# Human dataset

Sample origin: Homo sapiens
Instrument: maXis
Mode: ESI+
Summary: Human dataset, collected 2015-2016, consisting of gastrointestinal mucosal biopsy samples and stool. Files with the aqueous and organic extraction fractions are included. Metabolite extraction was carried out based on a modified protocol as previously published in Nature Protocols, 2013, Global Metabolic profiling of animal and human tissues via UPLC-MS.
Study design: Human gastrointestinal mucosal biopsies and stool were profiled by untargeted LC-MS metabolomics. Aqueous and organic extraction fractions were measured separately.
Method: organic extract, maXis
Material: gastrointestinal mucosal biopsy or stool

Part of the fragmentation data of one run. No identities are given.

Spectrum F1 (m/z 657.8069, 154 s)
212.092 ... 999; 654.835 ... 917; 645.322 ... 765; 129.095 ... 655;
325.171 ... 507; 175.109 ... 460; 654.337 ... 445; 646.324 ... 417;
187.134 ... 407; 159.083 ... 377; 348.170 ... 356; 199.099 ... 338;
201.114 ... 325; 227.089 ... 315; 147.106 ... 314; 184.098 ... 297;
379.214 ... 285; 655.342 ... 283; 167.072 ... 276; 550.745 ... 249;
215.128 ... 243; 130.099 ... 220

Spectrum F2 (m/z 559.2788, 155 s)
201.113 ... 999; 357.155 ... 467; 229.106 ... 280; 159.083 ... 258;
313.172 ... 241; 110.066 ... 222; 170.054 ... 222; 129.096 ... 192;
214.145 ... 178; 120.076 ... 175; 242.136 ... 168; 173.118 ... 161;
246.131 ... 160; 315.150 ... 152; 226.144 ... 148; 215.098 ... 144;
156.094 ... 139; 143.112 ... 135; 101.065 ... 131; 181.075 ... 127;
197.119 ... 123; 244.080 ... 123

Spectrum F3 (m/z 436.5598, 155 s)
382.164 ... 999; 175.109 ... 742; 110.066 ... 612; 159.084 ... 564;
201.113 ... 480; 226.107 ... 434; 399.190 ... 323; 115.082 ... 301;
354.168 ... 292; 270.110 ... 279; 181.051 ... 268; 158.084 ... 261;
129.095 ... 255; 130.060 ... 243; 166.050 ... 239; 383.167 ... 224;
254.112 ... 223; 287.136 ... 219; 251.138 ... 213; 198.078 ... 210;
288.187 ... 209; 282.159 ... 205

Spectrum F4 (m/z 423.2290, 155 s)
201.109 ... 999; 173.116 ... 979; 272.141 ... 689; 147.103 ... 489;
129.094 ... 444; 260.178 ... 327; 145.051 ... 272; 185.116 ... 263;
130.077 ... 261; 157.122 ... 230; 117.058 ... 210; 343.172 ... 202;
402.241 ... 191; 331.211 ... 156; 226.103 ... 137; 244.113 ... 122;
157.085 ... 98; 174.119 ... 96; 187.094 ... 93; 256.147 ... 89;
202.111 ... 88; 273.144 ... 79

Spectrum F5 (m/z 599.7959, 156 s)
492.257 ... 999; 248.143 ... 744; 155.071 ... 714; 127.078 ... 551;
413.173 ... 549; 492.759 ... 521; 526.249 ... 504; 169.121 ... 432;
198.073 ... 391; 330.142 ... 366; 217.066 ... 341; 197.115 ... 286;
147.102 ... 262; 141.056 ... 251; 443.735 ... 246; 240.081 ... 233;
284.140 ... 232; 361.219 ... 228; 252.116 ... 218; 395.164 ... 205;
493.260 ... 202; 498.256 ... 200

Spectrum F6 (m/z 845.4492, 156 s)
845.450 ... 999; 313.128 ... 119; 331.210 ... 117; 402.242 ... 109;
586.277 ... 100; 426.207 ... 98; 331.138 ... 78; 129.093 ... 75;
515.244 ... 73; 244.112 ... 69; 558.283 ... 66; 568.268 ... 65;
260.179 ... 60; 497.235 ... 54; 147.105 ... 54; 398.208 ... 53;
487.253 ... 46; 327.143 ... 46; 272.141 ... 43; 515.316 ... 43;
201.109 ... 40; 587.283 ... 38

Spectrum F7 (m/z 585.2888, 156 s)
129.094 ... 999; 230.060 ... 921; 230.134 ... 666; 185.042 ... 601;
136.065 ... 503; 213.036 ... 476; 300.169 ... 451; 169.087 ... 360;
287.111 ... 354; 343.136 ... 343; 299.147 ... 327; 313.138 ... 326;
181.071 ... 307; 120.074 ... 294; 202.069 ... 287; 186.076 ... 266;
212.052 ... 242; 226.139 ... 223; 143.035 ... 220; 141.090 ... 215;
207.096 ... 215; 214.105 ... 210

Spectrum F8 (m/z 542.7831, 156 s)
110.064 ... 999; 223.140 ... 499; 251.130 ... 396; 120.073 ... 350;
136.067 ... 348; 257.121 ... 307; 201.110 ... 304; 285.116 ... 274;
199.164 ... 257; 138.057 ... 233; 283.127 ... 200; 199.093 ... 199;
175.106 ... 195; 252.129 ... 194; 468.247 ... 189; 181.084 ... 177;
206.114 ... 177; 155.071 ... 161; 396.179 ... 156; 396.144 ... 155;
158.079 ... 152; 157.126 ... 150

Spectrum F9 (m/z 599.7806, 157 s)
127.075 ... 999; 155.067 ... 980; 248.136 ... 943; 492.242 ... 937;
413.163 ... 819; 169.117 ... 799; 330.134 ... 790; 526.235 ... 598;
217.061 ... 568; 492.745 ... 552; 141.052 ... 539; 198.068 ... 505;
197.109 ... 499; 284.133 ... 407; 240.074 ... 394; 129.090 ... 373;
361.207 ... 341; 252.073 ... 340; 498.240 ... 333; 147.099 ... 328;
395.154 ... 321; 130.075 ... 317

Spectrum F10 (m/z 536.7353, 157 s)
227.080 ... 999; 487.206 ... 768; 199.089 ... 702; 159.077 ... 626;
147.099 ... 506; 130.074 ... 346; 347.195 ... 343; 413.143 ... 327;
129.090 ... 305; 487.706 ... 275; 258.134 ... 275; 462.208 ... 274;
298.105 ... 270; 169.117 ... 268; 173.112 ... 257; 294.114 ... 207;
246.158 ... 186; 130.051 ... 175; 230.091 ... 175; 288.107 ... 158;
197.109 ... 158; 157.046 ... 154

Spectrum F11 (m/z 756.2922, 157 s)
756.290 ... 999; 110.061 ... 537; 136.063 ... 228; 209.085 ... 174;
564.209 ... 164; 258.087 ... 163; 102.045 ... 144; 742.287 ... 139;
536.201 ... 136; 181.088 ... 130; 643.949 ... 130; 720.773 ... 129;
171.099 ... 127; 215.082 ... 125; 286.143 ... 125; 129.055 ... 123;
535.203 ... 122; 155.068 ... 120; 452.205 ... 120; 691.779 ... 120;
292.099 ... 119; 610.260 ... 118

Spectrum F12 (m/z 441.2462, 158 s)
244.141 ... 999; 171.096 ... 334; 147.099 ... 320; 200.084 ... 282;
143.104 ... 265; 284.169 ... 255; 155.067 ... 213; 129.091 ... 213;
245.143 ... 201; 299.142 ... 196; 226.133 ... 192; 130.073 ... 186;
136.062 ... 173; 183.131 ... 161; 182.075 ... 138; 172.092 ... 134;
131.105 ... 127; 242.127 ... 125; 313.158 ... 121; 199.162 ... 104;
225.101 ... 104; 185.147 ... 96

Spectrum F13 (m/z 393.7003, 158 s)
201.103 ... 999; 260.172 ... 474; 229.100 ... 371; 120.070 ... 340;
157.119 ... 282; 200.124 ... 275; 343.125 ... 259; 141.088 ... 237;
147.097 ... 196; 130.074 ... 180; 129.092 ... 173; 159.076 ... 151;
272.088 ... 146; 175.102 ... 143; 183.097 ... 140; 136.063 ... 139;
153.087 ... 130; 151.073 ... 125; 329.181 ... 115; 255.116 ... 113;
374.203 ... 113; 158.076 ... 111

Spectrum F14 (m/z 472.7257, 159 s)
428.221 ... 999; 169.118 ... 548; 175.102 ... 302; 242.127 ... 277;
231.091 ... 275; 197.109 ... 217; 411.196 ... 214; 143.104 ... 211;
232.118 ... 203; 158.078 ... 199; 120.070 ... 198; 429.223 ... 184;
215.093 ... 164; 230.106 ... 143; 101.062 ... 134; 248.116 ... 130;
331.177 ... 128; 314.152 ... 118; 245.105 ... 103; 171.097 ... 95;
259.151 ... 95; 217.112 ... 84

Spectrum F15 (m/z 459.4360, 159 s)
136.063 ... 999; 110.061 ... 974; 237.100 ... 521; 120.070 ... 495;
235.096 ... 447; 166.045 ... 228; 207.104 ... 172; 147.099 ... 167;
192.084 ... 159; 283.117 ... 146; 130.074 ... 146; 257.116 ... 144;
195.069 ... 143; 400.122 ... 133; 162.087 ... 130; 129.090 ... 119;
225.076 ... 105; 174.074 ... 102; 285.107 ... 95; 382.114 ... 87;
111.064 ... 87; 282.093 ... 84

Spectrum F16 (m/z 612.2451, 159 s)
237.100 ... 999; 110.062 ... 333; 235.095 ... 306; 265.092 ... 228;
120.070 ... 180; 136.063 ... 163; 166.045 ... 126; 147.099 ... 112;
192.085 ... 108; 589.270 ... 102; 238.104 ... 100; 207.104 ... 96;
246.158 ... 86; 257.118 ... 82; 285.104 ... 80; 236.100 ... 70;
193.080 ... 69; 129.090 ... 67; 442.513 ... 66; 266.096 ... 62;
225.077 ... 61; 497.159 ... 61

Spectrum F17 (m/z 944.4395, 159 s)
944.439 ... 999; 175.103 ... 60; 411.195 ... 60; 368.194 ... 38;
370.171 ... 36; 202.064 ... 27; 458.226 ... 26; 395.125 ... 26;
383.183 ... 24; 271.150 ... 22; 412.198 ... 22; 604.236 ... 21;
259.152 ... 21; 927.415 ... 21; 197.107 ... 20; 489.230 ... 20;
215.119 ... 19; 366.099 ... 19; 227.089 ... 19; 503.193 ... 19;
517.228 ... 18; 284.134 ... 18

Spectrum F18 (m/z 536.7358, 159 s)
237.101 ... 999; 110.061 ... 622; 136.063 ... 579; 120.070 ... 406;
235.096 ... 333; 238.103 ... 229; 147.062 ... 172; 130.038 ... 169;
192.083 ... 168; 207.104 ... 155; 166.044 ... 145; 219.060 ... 129;
174.074 ... 128; 265.092 ... 126; 257.117 ... 122; 285.107 ... 121;
193.082 ... 109; 400.123 ... 100; 283.116 ... 97; 199.087 ... 95;
382.150 ... 94; 282.090 ... 93

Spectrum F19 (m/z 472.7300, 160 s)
428.224 ... 999; 169.119 ... 776; 175.104 ... 448; 231.093 ... 380;
242.129 ... 345; 215.096 ... 319; 232.121 ... 308; 143.106 ... 301;
411.200 ... 288; 158.080 ... 287; 197.112 ... 260; 429.226 ... 242;
120.071 ... 234; 248.118 ... 216; 245.106 ... 182; 101.063 ... 181;
230.108 ... 177; 259.153 ... 141; 172.094 ... 140; 276.111 ... 138;
217.115 ... 136; 171.098 ... 132

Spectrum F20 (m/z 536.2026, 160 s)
237.103 ... 999; 110.062 ... 714; 136.064 ... 456; 235.099 ... 397;
120.071 ... 317; 207.106 ... 181; 166.047 ... 181; 400.125 ... 146;
130.039 ... 146; 147.064 ... 139; 238.106 ... 135; 192.086 ... 130;
283.119 ... 129; 174.076 ... 115; 265.093 ... 114; 257.117 ... 108;
233.146 ... 107; 285.110 ... 104; 382.152 ... 100; 218.095 ... 92;
261.139 ... 89; 219.095 ... 88

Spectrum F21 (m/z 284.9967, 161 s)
108.036 ... 999; 155.999 ... 940; 130.006 ... 161; 92.042 ... 150;
157.002 ... 70; 109.039 ... 62; 157.995 ... 35; 132.003 ... 26;
93.045 ... 22

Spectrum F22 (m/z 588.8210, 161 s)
169.119 ... 999; 284.996 ... 910; 155.998 ... 890; 325.158 ... 612;
306.974 ... 570; 130.076 ... 497; 539.289 ... 483; 197.111 ... 447;
147.101 ... 396; 470.293 ... 343; 129.093 ... 341; 539.790 ... 333;
211.127 ... 321; 286.996 ... 321; 136.064 ... 320; 260.174 ... 294;
294.157 ... 294; 183.133 ... 291; 557.317 ... 267; 298.152 ... 245;
201.106 ... 215; 126.044 ... 196

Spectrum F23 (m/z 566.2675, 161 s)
155.998 ... 999; 284.996 ... 704; 217.063 ... 106; 108.037 ... 99;
159.078 ... 80; 286.001 ... 79; 439.191 ... 69; 197.110 ... 56;
245.057 ... 55; 120.070 ... 54; 214.136 ... 49; 157.000 ... 45;
181.045 ... 41; 136.065 ... 40; 175.103 ... 40; 260.173 ... 39;
273.112 ... 35; 313.137 ... 35; 201.106 ... 35; 259.118 ... 34;
217.100 ... 30; 316.126 ... 30

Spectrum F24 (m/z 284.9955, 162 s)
108.035 ... 999; 155.998 ... 778; 92.042 ... 150; 130.005 ... 126;
157.000 ... 53; 109.039 ... 50; 132.002 ... 35; 184.057 ... 24;
157.994 ... 22

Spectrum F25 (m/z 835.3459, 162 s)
355.164 ... 999; 419.120 ... 957; 201.104 ... 889; 619.218 ... 715;
373.173 ... 698; 302.143 ... 629; 173.076 ... 624; 173.112 ... 572;
284.134 ... 537; 718.277 ... 493; 318.082 ... 423; 247.052 ... 370;
518.180 ... 335; 835.351 ... 332; 601.210 ... 316; 504.198 ... 313;
700.269 ... 290; 486.193 ... 254; 620.220 ... 254; 145.085 ... 221;
346.112 ... 218; 356.167 ... 197

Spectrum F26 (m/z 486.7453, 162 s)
234.123 ... 999; 229.134 ... 783; 371.157 ... 699; 120.070 ... 620;
258.084 ... 594; 243.108 ... 591; 240.076 ... 559; 129.091 ... 541;
130.074 ... 473; 155.998 ... 470; 215.118 ... 448; 131.106 ... 415;
201.108 ... 415; 147.100 ... 414; 242.129 ... 396; 143.068 ... 386;
216.117 ... 312; 347.199 ... 306; 115.075 ... 298; 157.119 ... 292;
353.148 ... 255; 195.058 ... 244

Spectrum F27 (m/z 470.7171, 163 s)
120.070 ... 999; 233.144 ... 335; 129.091 ... 215; 446.217 ... 208;
147.101 ... 150; 103.045 ... 144; 230.127 ... 135; 175.100 ... 130;
155.996 ... 129; 199.090 ... 129; 136.064 ... 121; 242.126 ... 116;
110.064 ... 116; 130.075 ... 111; 248.136 ... 110; 121.075 ... 108;
207.092 ... 107; 349.176 ... 106; 173.111 ... 103; 302.123 ... 103;
228.112 ... 101; 249.146 ... 100

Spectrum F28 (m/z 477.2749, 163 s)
284.106 ... 999; 199.168 ... 972; 155.072 ... 491; 227.160 ... 377;
397.181 ... 250; 218.135 ... 187; 369.189 ... 138; 256.112 ... 127;
147.103 ... 127; 285.108 ... 116; 300.135 ... 106; 200.170 ... 104;
331.212 ... 95; 468.213 ... 86; 129.094 ... 82; 187.059 ... 82;
127.078 ... 73; 130.078 ... 72; 440.220 ... 67; 398.184 ... 59;
243.118 ... 50; 215.124 ... 48

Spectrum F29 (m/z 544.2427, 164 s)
267.097 ... 999; 203.104 ... 974; 446.230 ... 656; 248.143 ... 603;
120.073 ... 598; 129.094 ... 383; 158.086 ... 346; 344.173 ... 335;
156.001 ... 292; 349.183 ... 283; 186.080 ... 239; 148.033 ... 233;
295.090 ... 233; 230.136 ... 228; 175.076 ... 214; 316.181 ... 214;
285.000 ... 200; 408.168 ... 200; 171.101 ... 197; 147.103 ... 196;
199.095 ... 196; 231.097 ... 193

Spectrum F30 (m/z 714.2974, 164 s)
187.132 ... 999; 120.073 ... 762; 215.125 ... 546; 136.067 ... 438;
189.073 ... 399; 205.082 ... 388; 500.181 ... 367; 332.086 ... 350;
217.067 ... 326; 284.104 ... 319; 486.220 ... 315; 280.111 ... 243;
554.256 ... 231; 177.090 ... 230; 368.134 ... 220; 175.107 ... 210;
221.077 ... 209; 378.178 ... 201; 188.136 ... 196; 319.114 ... 181;
582.249 ... 170; 435.193 ... 141
